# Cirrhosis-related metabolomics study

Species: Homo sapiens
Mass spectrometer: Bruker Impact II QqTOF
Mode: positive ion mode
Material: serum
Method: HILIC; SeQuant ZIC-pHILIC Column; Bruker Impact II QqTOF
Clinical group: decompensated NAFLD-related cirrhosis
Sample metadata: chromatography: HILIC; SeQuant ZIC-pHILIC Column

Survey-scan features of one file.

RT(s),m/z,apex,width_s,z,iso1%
2040,123.082,4.4e2,9,-,-
2041,364.047,6.2e2,112,-,-
2041,493.152,5.6e2,9,-,-
2043,167.107,5.0e2,11,-,-
2045,137.071,7.2e2,37,-,-
2045,168.068,5.8e2,17,-,-
2047,311.295,5.8e2,11,-,-
2047,758.573,5.4e2,37,-,-
2047,229.197,4.9e2,13,-,-
2047,239.148,6.8e2,18,-,-
2050,185.154,5.1e2,8,-,-
2050,171.101,6.8e2,28,-,-
2050,141.091,5.6e2,13,-,-
2052,419.316,7.3e2,23,-,-
2052,159.065,5.8e2,8,-,-
2053,128.082,8.4e2,74,-,-
2053,119.087,7.8e2,64,-,-
2053,500.968,3.8e2,8,-,-
2055,269.248,8.1e2,13,-,-
2055,388.255,5.6e2,35,-,-
2055,240.051,6.7e2,11,-,-
2055,126.067,6.1e2,10,-,-
2057,420.332,8.0e2,47,-,-
2057,110.060,4.4e2,8,-,-
2057,168.069,6.0e2,8,-,-
2058,113.072,6.6e2,5,-,-
2058,153.065,5.2e2,8,-,-
2061,347.197,7.0e2,28,-,-
2061,251.989,6.8e2,32,-,-
2061,432.279,5.5e2,32,-,-
2061,382.084,5.1e2,6,-,-
2062,391.285,6.1e2,49,-,-
2062,331.229,6.0e2,10,-,-
2062,269.246,5.9e2,5,-,-
2062,309.227,5.4e2,19,-,-
2062,132.066,3.6e2,6,-,-
2063,113.060,6.5e2,40,-,-
2063,181.072,6.1e2,15,-,-
2063,283.261,5.4e2,12,-,-
2065,117.091,3.8e2,8,-,-
